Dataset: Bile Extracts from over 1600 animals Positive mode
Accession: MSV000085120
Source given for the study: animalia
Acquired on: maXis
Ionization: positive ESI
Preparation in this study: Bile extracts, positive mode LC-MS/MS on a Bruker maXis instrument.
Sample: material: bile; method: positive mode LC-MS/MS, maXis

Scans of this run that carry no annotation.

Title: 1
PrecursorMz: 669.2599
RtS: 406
x: [613.3295, 489.3504, 434.2352, 391.1046, 389.2282, 345.2308, 344.1831, 343.2096, 341.2022, 328.0795, 327.0775, 327.0159, 319.1487, 303.1510, 302.1454, 301.1377, 301.0694, 280.9873, 253.0121, 226.0398, 184.0726, 146.9776]
intensity: [60, 75, 42, 404, 56, 106, 49, 55, 76, 265, 899, 63, 55, 49, 227, 999, 41, 42, 49, 40, 212, 43]

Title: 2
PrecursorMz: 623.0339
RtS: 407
x: [623.0356, 558.0204, 541.0030, 540.0065, 477.9873, 475.9902, 457.9802, 455.9864, 415.9737, 413.9747, 393.9694, 351.9601, 349.9649, 349.0594, 331.9526, 328.0782, 327.0774, 301.1398, 289.9418, 287.9481, 184.0711, 149.0231]
intensity: [712, 280, 68, 733, 293, 232, 73, 187, 120, 145, 245, 111, 50, 202, 104, 115, 554, 999, 56, 62, 99, 79]

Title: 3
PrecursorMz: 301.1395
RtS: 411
x: [301.1397, 299.1943, 282.2774, 272.0922, 271.0959, 265.0173, 253.0626, 252.2496, 249.1421, 247.1591, 232.0506, 197.0109, 185.0153, 174.9687, 167.0584, 157.0569, 153.0453, 149.0500, 146.0856, 133.0905, 129.0234, 109.0898]
intensity: [999, 68, 91, 132, 91, 60, 62, 60, 63, 56, 66, 125, 58, 58, 110, 59, 56, 115, 60, 55, 61, 75]

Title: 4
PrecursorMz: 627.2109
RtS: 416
x: [349.0594, 347.1940, 302.1420, 301.1389]
intensity: [134, 42, 165, 999]

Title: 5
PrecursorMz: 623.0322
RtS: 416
x: [623.0301, 558.0161, 541.0026, 540.0070, 478.9831, 477.9897, 475.9926, 457.9872, 455.9890, 415.9729, 413.9726, 393.9692, 353.9563, 351.9539, 349.0541, 347.1943, 331.9563, 328.0809, 327.0766, 301.1397, 289.9399, 149.0210]
intensity: [904, 368, 125, 942, 66, 349, 208, 95, 224, 200, 162, 229, 73, 113, 150, 98, 152, 94, 587, 999, 69, 68]

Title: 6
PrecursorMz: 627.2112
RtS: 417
x: [349.0584, 302.1427, 301.1394]
intensity: [155, 174, 999]

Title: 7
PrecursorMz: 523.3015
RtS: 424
x: [504.2786, 488.2655, 487.2783, 487.2403, 486.2651, 339.2798, 319.1537, 302.1349, 301.1382, 246.0717, 245.0773, 245.0137, 185.0735, 184.0732, 184.0459, 155.0122, 150.0005, 148.0011, 142.9386, 133.0644, 107.0627, 106.0486]
intensity: [81, 57, 106, 79, 383, 58, 63, 93, 978, 91, 497, 63, 97, 999, 102, 92, 57, 207, 62, 69, 68, 66]

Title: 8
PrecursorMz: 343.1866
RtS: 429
x: [343.1828, 341.0984, 328.0826, 327.0747, 327.0112, 309.0565, 302.1507, 301.1421, 297.0403, 286.1803, 286.1521, 251.0483, 245.0361, 234.0467, 233.0363, 229.1019, 229.0808, 228.0938, 169.0688, 153.0686, 152.0687, 151.0598]
intensity: [168, 46, 361, 999, 64, 59, 79, 352, 46, 45, 49, 343, 48, 108, 417, 130, 67, 107, 49, 244, 105, 53]

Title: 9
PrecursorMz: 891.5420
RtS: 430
x: [891.5457, 690.6448, 577.1910, 563.2394, 561.2525, 560.2689, 544.2661, 509.2718, 396.2997, 381.0856, 373.2027, 339.2250, 269.1358, 219.1542, 191.1778, 184.0728, 184.0199, 142.9435, 142.0909]
intensity: [999, 20, 21, 34, 46, 81, 92, 24, 20, 21, 53, 29, 21, 21, 24, 158, 22, 48, 22]

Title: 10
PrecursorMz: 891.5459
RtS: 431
x: [891.5453, 645.0073, 561.2628, 560.2588, 544.2430, 434.2322, 373.1987, 349.2220, 339.1370, 184.0705, 164.9102, 159.1104, 117.0421]
intensity: [999, 53, 77, 56, 68, 53, 226, 56, 57, 250, 61, 58, 53]

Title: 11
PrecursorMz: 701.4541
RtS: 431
x: [422.2287, 421.2314, 377.2611, 374.2138, 373.2088, 349.2008, 184.0710]
intensity: [41, 96, 71, 181, 999, 102, 92]

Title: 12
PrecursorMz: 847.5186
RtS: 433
x: [847.5173, 786.4908, 574.3281, 545.2834, 544.2714, 543.2924, 518.3386, 478.3175, 429.3024, 404.2899, 403.2766, 373.1930, 349.2086, 349.1877, 344.1101, 281.1648, 185.0780, 184.0721, 178.0313, 155.0193, 142.9412, 121.9976]
intensity: [999, 67, 56, 83, 386, 56, 78, 70, 107, 57, 123, 65, 209, 127, 57, 61, 90, 341, 61, 56, 87, 56]

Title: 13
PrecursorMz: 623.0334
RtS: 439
x: [623.0317, 559.0198, 558.0198, 541.0061, 540.0078, 478.9854, 477.9864, 475.9965, 455.9905, 415.9724, 413.9802, 393.9675, 353.9524, 351.9554, 349.0594, 331.9506, 327.0800, 301.1396, 290.9248, 289.9424, 269.9263, 149.0244]
intensity: [786, 50, 309, 121, 999, 59, 349, 199, 184, 115, 107, 210, 68, 82, 75, 158, 209, 480, 49, 87, 61, 50]

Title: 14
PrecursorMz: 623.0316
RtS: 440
x: [623.0344, 559.0184, 558.0192, 541.0078, 540.0023, 477.9893, 475.9911, 455.9850, 415.9708, 413.9729, 395.9622, 393.9688, 351.9562, 349.0606, 333.9525, 331.9518, 329.9548, 327.0787, 301.1395, 289.9427, 274.9332, 269.9336]
intensity: [820, 68, 346, 129, 999, 403, 245, 181, 100, 99, 71, 264, 91, 64, 84, 157, 54, 257, 608, 97, 54, 58]

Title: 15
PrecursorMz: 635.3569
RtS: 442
x: [633.4061, 399.2350, 359.2915, 359.1908, 358.2106, 357.2039, 357.1305, 349.0643, 324.1108, 320.0796, 309.1972, 308.2261, 307.2216, 307.0465, 302.1338, 301.1342, 301.0493, 273.1069, 265.1699, 245.0726, 184.0710, 145.1099]
intensity: [47, 66, 47, 50, 200, 999, 68, 46, 41, 43, 44, 66, 241, 42, 108, 652, 43, 119, 48, 343, 76, 51]

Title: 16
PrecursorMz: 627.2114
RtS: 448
x: [351.2234, 349.0550, 302.1399, 301.1390]
intensity: [50, 159, 199, 999]

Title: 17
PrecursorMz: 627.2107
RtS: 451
x: [349.0586, 302.1429, 301.1400]
intensity: [151, 158, 999]

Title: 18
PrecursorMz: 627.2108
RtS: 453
x: [349.0561, 302.1398, 301.1400]
intensity: [154, 167, 999]

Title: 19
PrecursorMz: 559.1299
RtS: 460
x: [559.1300, 375.0843, 359.0486, 358.0670, 357.0652, 356.0689, 355.0640, 305.0192, 303.0197, 302.0584, 301.0582, 300.0603, 299.0640, 287.0061, 286.0082, 285.0065, 227.0390, 226.0396, 225.0472, 224.0643, 223.0619, 167.0545]
intensity: [999, 7, 6, 18, 39, 16, 10, 13, 8, 12, 39, 17, 26, 21, 11, 14, 23, 21, 38, 18, 29, 6]

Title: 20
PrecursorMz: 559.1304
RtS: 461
x: [559.1305, 358.0511, 357.0684, 356.0627, 355.0670, 302.0614, 301.0483, 300.0562, 299.0599, 288.0034, 287.0122, 286.0016, 285.0117, 268.0007, 229.0336, 228.0430, 227.0373, 226.0502, 225.0448, 224.0583, 223.0639, 184.0776]
intensity: [999, 12, 26, 15, 10, 20, 35, 28, 24, 13, 19, 11, 10, 7, 7, 7, 33, 20, 27, 23, 32, 7]

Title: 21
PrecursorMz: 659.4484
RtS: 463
x: [381.2954, 353.2362, 334.2265, 333.2352, 302.1445, 301.1390, 291.1884, 184.0730]
intensity: [55, 62, 63, 424, 171, 999, 50, 65]

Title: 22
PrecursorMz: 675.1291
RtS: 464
x: [600.1743, 560.1231, 539.2654, 536.2852, 398.3422, 397.3278, 397.2949, 397.2242, 367.0636, 353.2295, 351.2506, 350.0599, 350.0247, 349.2570, 349.0587, 348.9032, 327.2320, 301.1297, 200.9559, 184.0747, 149.0201, 123.0447]
intensity: [74, 53, 53, 55, 125, 188, 170, 90, 51, 50, 49, 199, 81, 61, 999, 64, 76, 83, 76, 296, 88, 64]

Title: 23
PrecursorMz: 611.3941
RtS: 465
x: [334.2409, 333.2381, 301.1355, 291.1914]
intensity: [159, 999, 126, 132]

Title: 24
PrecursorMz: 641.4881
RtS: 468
x: [364.3376, 363.3329, 302.1433, 301.1385]
intensity: [47, 126, 198, 999]

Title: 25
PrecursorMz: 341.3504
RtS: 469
x: [341.3486, 327.0764, 301.1343, 229.2302, 187.2248, 186.2197, 186.1803, 173.1646, 158.1884, 130.1583]
intensity: [999, 52, 25, 28, 110, 580, 57, 31, 72, 226]

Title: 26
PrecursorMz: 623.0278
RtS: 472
x: [623.0302, 558.0174, 541.0110, 540.0066, 477.9869, 475.9935, 455.9924, 415.9648, 413.9725, 395.9461, 393.9651, 373.9649, 352.9403, 351.9601, 349.9649, 331.9489, 327.0787, 311.9453, 301.1375, 290.9273, 289.9406, 287.9421]
intensity: [827, 371, 135, 999, 351, 221, 173, 137, 110, 56, 186, 48, 71, 76, 48, 87, 61, 48, 250, 48, 73, 43]

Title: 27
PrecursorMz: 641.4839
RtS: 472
x: [364.3350, 363.3279, 363.2603, 302.1415, 301.1381, 301.0770]
intensity: [61, 157, 67, 171, 999, 50]

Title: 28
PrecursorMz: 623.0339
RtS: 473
x: [623.0340, 621.3113, 559.0161, 558.0168, 541.0094, 540.0048, 535.2679, 477.9874, 475.9839, 455.9908, 416.9526, 415.9672, 413.9708, 393.9709, 351.9556, 331.9523, 329.9587, 327.0740, 311.9396, 301.1383, 291.9402, 269.9379]
intensity: [837, 76, 93, 275, 141, 999, 175, 443, 235, 222, 78, 186, 157, 220, 110, 195, 87, 101, 73, 374, 82, 71]

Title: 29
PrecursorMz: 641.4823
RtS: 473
x: [364.3268, 363.3321, 363.2505, 302.1422, 301.1388, 184.0696]
intensity: [42, 316, 76, 260, 999, 74]

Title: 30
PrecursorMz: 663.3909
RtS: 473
x: [387.2385, 386.2402, 385.3038, 385.2337, 302.1347, 301.1413, 216.9388, 135.0034]
intensity: [40, 307, 43, 999, 146, 786, 43, 53]

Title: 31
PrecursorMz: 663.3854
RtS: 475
x: [661.3636, 660.4961, 389.1924, 386.2265, 385.3083, 385.2319, 385.1755, 327.2279, 303.1514, 302.1383, 301.1430, 300.9866, 287.1257, 200.9528, 184.0700]
intensity: [49, 42, 43, 235, 62, 999, 100, 53, 45, 96, 784, 41, 44, 69, 135]

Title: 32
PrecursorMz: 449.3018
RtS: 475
x: [447.2638, 394.2272, 393.2375, 393.2129, 393.0552, 392.2363, 360.0043, 359.0243, 228.1493, 228.1043, 225.0333, 212.9869, 188.0806, 145.1017, 123.0610]
intensity: [105, 58, 98, 94, 55, 999, 84, 60, 115, 76, 196, 59, 78, 67, 62]

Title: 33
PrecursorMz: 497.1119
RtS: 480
x: [497.1122, 495.3288, 494.3374, 470.0848, 469.0800, 366.2966, 356.0711, 311.3017, 301.1445, 270.9580, 258.2843, 258.0853, 208.0681, 189.1504, 184.0717, 184.0060, 177.1276, 165.0948, 137.0921, 110.0637]
intensity: [999, 47, 47, 102, 112, 52, 61, 48, 71, 45, 47, 47, 72, 50, 174, 50, 45, 74, 50, 44]

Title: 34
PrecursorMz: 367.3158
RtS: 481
x: [367.3177, 359.2469, 324.2024, 323.2282, 269.0919, 240.2329, 135.1201, 133.0989]
intensity: [999, 54, 60, 60, 54, 63, 60, 73]

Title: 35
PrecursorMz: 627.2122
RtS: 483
x: [349.0559, 302.1402, 301.1381]
intensity: [147, 127, 999]

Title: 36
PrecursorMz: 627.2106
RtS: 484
x: [350.0613, 349.0623, 302.1430, 301.1388, 301.0613]
intensity: [43, 145, 205, 999, 48]

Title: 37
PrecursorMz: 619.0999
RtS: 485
x: [619.1003, 617.2054, 617.1292, 558.0192, 540.0065, 478.9788, 477.9879, 475.9981, 457.9906, 455.9860, 416.9662, 415.9669, 413.9759, 411.9813, 393.9709, 351.9532, 331.9459, 329.9537, 289.9355, 288.9261, 287.9454, 274.9275]
intensity: [999, 28, 36, 186, 496, 40, 186, 118, 67, 174, 31, 86, 102, 27, 145, 42, 70, 28, 49, 27, 28, 43]

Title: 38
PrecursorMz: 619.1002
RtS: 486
x: [619.0999, 558.0173, 557.9350, 540.9946, 540.0037, 539.8808, 477.9964, 477.9059, 475.9911, 475.9406, 457.9679, 455.9878, 415.9685, 413.9746, 395.9630, 393.9691, 353.9619, 352.9403, 351.9575, 331.9413, 329.9606, 287.9417]
intensity: [784, 205, 51, 85, 999, 76, 311, 54, 187, 62, 68, 180, 102, 157, 79, 270, 72, 59, 73, 111, 51, 47]

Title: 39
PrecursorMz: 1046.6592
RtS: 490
x: [1046.6613, 885.5718, 808.5975, 544.2578, 504.8596, 475.2391, 412.8582, 370.9062, 329.2396, 310.8389, 275.1753, 267.2027, 226.9623, 184.0724]
intensity: [999, 41, 47, 54, 37, 37, 40, 36, 39, 49, 39, 37, 51, 96]

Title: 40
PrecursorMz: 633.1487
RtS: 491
x: [633.1483, 375.0828, 374.0787, 361.0276, 359.0206, 358.0666, 357.0656, 356.0600, 355.0659, 303.0123, 302.0559, 301.0580, 300.0642, 299.0625, 287.0070, 285.0081, 227.0402, 226.9501, 225.0443, 224.0594, 223.0620, 167.0517]
intensity: [999, 7, 8, 9, 6, 7, 19, 10, 9, 6, 7, 19, 11, 11, 6, 15, 9, 6, 14, 7, 17, 7]

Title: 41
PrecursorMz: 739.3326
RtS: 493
x: [415.2722, 414.2650, 413.2621, 349.0580, 301.1380]
intensity: [42, 264, 999, 99, 199]

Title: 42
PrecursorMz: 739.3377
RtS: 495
x: [415.2637, 414.2637, 413.2625, 413.1637, 370.3880, 369.3798, 349.0555, 301.1386, 189.0147, 186.2236, 184.0728]
intensity: [61, 246, 999, 65, 187, 488, 137, 193, 44, 69, 55]

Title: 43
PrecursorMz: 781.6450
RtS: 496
x: [599.5063, 414.2645, 413.2656, 391.3613, 301.1389, 189.0177, 184.0723, 146.9821]
intensity: [65, 231, 999, 107, 102, 45, 719, 118]

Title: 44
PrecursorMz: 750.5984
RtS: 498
x: [427.2864, 414.2675, 413.2619, 301.1395, 184.0717]
intensity: [78, 279, 999, 91, 289]

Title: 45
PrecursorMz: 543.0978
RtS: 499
x: [543.1010, 540.5218, 503.3190, 301.0552, 299.0725, 299.0524, 252.8753, 231.0599, 226.9654, 226.0357, 225.0703, 225.0319, 200.9510, 184.0759, 178.0787, 135.0039, 119.0848]
intensity: [999, 41, 41, 46, 58, 47, 39, 38, 43, 42, 42, 60, 199, 138, 44, 145, 37]

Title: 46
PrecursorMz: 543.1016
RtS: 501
x: [543.0960, 384.0491, 301.0620, 300.0532, 299.0597, 270.9666, 261.0060, 227.0382, 226.8747, 226.0606, 225.0640, 224.0599, 223.0619, 200.9475, 184.0728, 167.0585, 148.0969, 135.0040, 134.9843, 104.0924]
intensity: [999, 8, 13, 16, 24, 19, 10, 17, 11, 10, 19, 12, 20, 51, 9, 10, 8, 20, 11, 9]

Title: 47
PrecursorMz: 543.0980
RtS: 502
x: [543.0984, 303.0561, 301.0544, 300.0515, 299.0681, 299.0355, 284.0402, 256.2673, 243.0822, 228.0399, 227.0399, 226.0414, 225.0415, 224.0611, 223.0589, 200.9520, 184.8885, 184.0756, 170.0657, 167.0590, 165.0697, 135.0000]
intensity: [999, 11, 26, 14, 23, 14, 8, 9, 9, 11, 19, 22, 26, 10, 11, 50, 8, 10, 8, 12, 8, 21]

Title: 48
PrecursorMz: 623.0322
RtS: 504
x: [623.0306, 559.0192, 558.0176, 541.0024, 540.0069, 478.9687, 477.9861, 475.9869, 475.9311, 455.9881, 415.9760, 413.9716, 393.9624, 373.9568, 351.9515, 349.0618, 331.9548, 301.1382, 290.9243, 289.9245, 245.9349, 226.9484]
intensity: [764, 75, 261, 181, 999, 106, 401, 167, 67, 273, 174, 106, 207, 73, 91, 86, 198, 271, 95, 63, 78, 70]

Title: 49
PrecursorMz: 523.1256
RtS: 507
x: [523.1263, 520.3885, 487.2664, 486.2626, 486.2126, 479.3465, 360.0270, 359.0310, 346.8695, 301.1346, 301.0632, 300.0623, 299.0593, 291.2435, 225.9952, 225.0433, 223.0695, 223.0419, 184.8876, 184.0692, 167.0575, 148.0026]
intensity: [999, 9, 13, 56, 9, 9, 13, 14, 8, 35, 18, 23, 36, 8, 12, 43, 20, 14, 16, 20, 10, 37]

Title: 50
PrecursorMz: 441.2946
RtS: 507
x: [441.2922, 439.3485, 384.2521, 316.1562, 315.1539, 189.0152, 182.1072, 170.9977, 163.1350]
intensity: [999, 60, 62, 57, 156, 66, 43, 74, 43]

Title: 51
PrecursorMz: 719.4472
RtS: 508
x: [443.2910, 442.2997, 441.2964, 302.1376, 301.1396, 264.2605, 184.0721]
intensity: [64, 317, 999, 124, 664, 50, 403]

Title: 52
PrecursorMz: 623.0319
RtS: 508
x: [623.0298, 621.1666, 558.0187, 557.9711, 541.0013, 540.0064, 477.9846, 475.9924, 457.9818, 455.9826, 415.9725, 413.9801, 393.9735, 351.9660, 349.9587, 349.0595, 333.9572, 331.9539, 301.1393, 289.9369, 216.9249, 204.9757]
intensity: [847, 91, 301, 91, 143, 999, 451, 259, 55, 151, 177, 204, 255, 85, 79, 65, 75, 117, 285, 96, 68, 83]

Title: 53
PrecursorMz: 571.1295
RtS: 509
x: [571.1286, 546.0985, 545.0974, 544.1005, 543.1012, 301.0626]
intensity: [999, 24, 60, 76, 187, 10]

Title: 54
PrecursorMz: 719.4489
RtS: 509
x: [443.3042, 442.2990, 441.2924, 441.2019, 315.1597, 302.1413, 301.1401, 265.2596, 264.2645, 184.0715]
intensity: [64, 359, 999, 64, 53, 145, 819, 41, 71, 301]

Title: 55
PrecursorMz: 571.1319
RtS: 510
x: [571.1312, 569.1690, 546.0963, 545.1011, 544.0967, 544.0364, 543.1002, 311.2919, 301.0584, 284.2923]
intensity: [999, 9, 20, 80, 103, 13, 196, 10, 10, 11]

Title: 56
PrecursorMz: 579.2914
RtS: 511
x: [577.1296, 302.1413, 301.1392]
intensity: [42, 157, 999]

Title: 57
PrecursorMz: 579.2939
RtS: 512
x: [302.1423, 301.1398, 301.0580]
intensity: [215, 999, 44]

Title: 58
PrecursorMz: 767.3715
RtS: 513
x: [442.2944, 441.2961, 441.1900, 349.0560, 301.1381, 226.9566, 184.0725]
intensity: [212, 999, 46, 84, 50, 88, 100]

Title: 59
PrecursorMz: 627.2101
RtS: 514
x: [625.1453, 624.0348, 560.2489, 350.0638, 349.0564, 302.1376, 301.1404, 301.0874, 226.9484, 216.9342, 200.9549, 158.9701, 144.0699]
intensity: [52, 71, 45, 50, 189, 149, 999, 56, 88, 49, 75, 51, 40]

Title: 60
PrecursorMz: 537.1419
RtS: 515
x: [537.1409, 502.2340, 401.2963, 364.4196, 361.0372, 359.0309, 285.8268, 264.2534, 256.2644, 252.7979, 239.0996, 226.0441, 225.0407, 224.0528, 213.1415, 200.9511, 200.9130, 156.1599, 148.0103, 130.1586, 128.9526, 102.0523]
intensity: [999, 14, 12, 10, 10, 10, 9, 10, 11, 10, 10, 14, 16, 20, 14, 42, 9, 9, 14, 13, 9, 20]

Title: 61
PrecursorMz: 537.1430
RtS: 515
x: [537.1380, 535.3430, 535.1494, 502.2583, 497.3467, 426.7974, 329.0798, 300.0679, 299.0643, 264.2868, 261.1052, 225.0332, 216.9215, 211.2113, 200.9579, 200.9246, 184.8953, 169.9778, 167.0522, 148.0049, 130.1530, 125.1328]
intensity: [999, 20, 19, 45, 19, 18, 20, 23, 28, 20, 22, 26, 21, 23, 28, 26, 15, 15, 24, 19, 33, 18]

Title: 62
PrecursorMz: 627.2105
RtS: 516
x: [625.1212, 624.1182, 624.0345, 583.1838, 560.2800, 349.0555, 302.1410, 301.1359, 264.2679]
intensity: [165, 107, 63, 45, 55, 85, 175, 999, 65]

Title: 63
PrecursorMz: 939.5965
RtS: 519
x: [939.5965, 937.5751, 937.1573, 808.6238, 808.5496, 544.2661, 456.3223, 435.3358, 435.2089, 415.3203, 415.2016, 404.9143, 354.9016, 336.9114, 270.9693, 226.9496, 216.9189, 200.9509, 184.0702, 174.9571, 158.9658, 134.9982]
intensity: [999, 25, 15, 21, 14, 29, 15, 15, 13, 21, 15, 25, 14, 20, 50, 31, 21, 62, 19, 17, 15, 13]
